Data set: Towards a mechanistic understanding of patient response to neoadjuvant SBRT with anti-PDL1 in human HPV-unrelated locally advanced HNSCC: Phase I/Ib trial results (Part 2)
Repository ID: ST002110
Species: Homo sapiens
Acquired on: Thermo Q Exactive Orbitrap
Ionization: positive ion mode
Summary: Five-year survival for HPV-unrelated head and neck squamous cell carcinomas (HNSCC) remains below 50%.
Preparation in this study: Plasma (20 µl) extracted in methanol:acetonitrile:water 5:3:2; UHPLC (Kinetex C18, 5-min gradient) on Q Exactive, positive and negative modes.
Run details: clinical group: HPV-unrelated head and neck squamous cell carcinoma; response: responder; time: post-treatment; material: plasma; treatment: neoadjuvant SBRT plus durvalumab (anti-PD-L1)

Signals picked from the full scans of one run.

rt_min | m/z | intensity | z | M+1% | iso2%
1.46 | 145.134 | 7.0e4 | - | - | -
1.46 | 117.102 | 5.9e4 | - | - | -
1.46 | 148.097 | 5.0e4 | - | - | -
1.46 | 92.071 | 3.8e4 | - | - | -
1.46 | 122.060 | 3.0e4 | - | - | -
1.47 | 160.133 | 4.4e4 | - | - | -
1.47 | 159.113 | 3.3e4 | - | - | -
1.47 | 126.091 | 2.5e4 | - | - | -
1.47 | 134.928 | 2.5e4 | - | - | -
1.47 | 156.981 | 2.1e4 | - | - | -
1.47 | 91.050 | 1.8e4 | - | - | -
1.48 | 539.868 | 7.6e4 | - | - | -
1.48 | 162.149 | 5.7e4 | - | - | -
1.48 | 208.014 | 3.2e4 | - | - | -
1.48 | 112.519 | 5.4e4 | - | - | -
1.48 | 658.739 | 3.8e4 | - | - | -
1.48 | 97.065 | 2.9e4 | - | - | -
1.48 | 176.128 | 2.9e4 | - | - | -
1.48 | 352.112 | 2.6e4 | - | - | -
1.48 | 157.097 | 2.1e4 | - | - | -
1.48 | 271.226 | 1.9e4 | - | - | -
1.49 | 235.169 | 3.0e4 | - | - | -
1.49 | 205.045 | 2.5e4 | - | - | -
1.49 | 121.971 | 2.0e4 | - | - | -
1.49 | 223.080 | 4.2e4 | - | - | -
1.49 | 141.102 | 3.8e4 | - | - | -
1.49 | 118.050 | 2.8e4 | - | - | -
1.49 | 266.086 | 2.1e4 | - | - | -
1.49 | 94.546 | 1.8e4 | - | - | -
1.50 | 250.075 | 3.7e4 | - | - | -
1.50 | 184.026 | 2.9e4 | - | - | -
1.50 | 135.117 | 2.0e4 | - | - | -
1.50 | 367.892 | 7.4e4 | - | - | -
1.50 | 149.060 | 6.1e4 | - | - | -
1.50 | 748.698 | 5.5e4 | - | - | -
1.50 | 127.075 | 4.6e4 | - | - | -
1.50 | 359.903 | 4.1e4 | - | - | -
1.50 | 712.723 | 2.7e4 | - | - | -
1.50 | 183.029 | 2.7e4 | - | - | -
1.50 | 240.055 | 2.6e4 | - | - | -
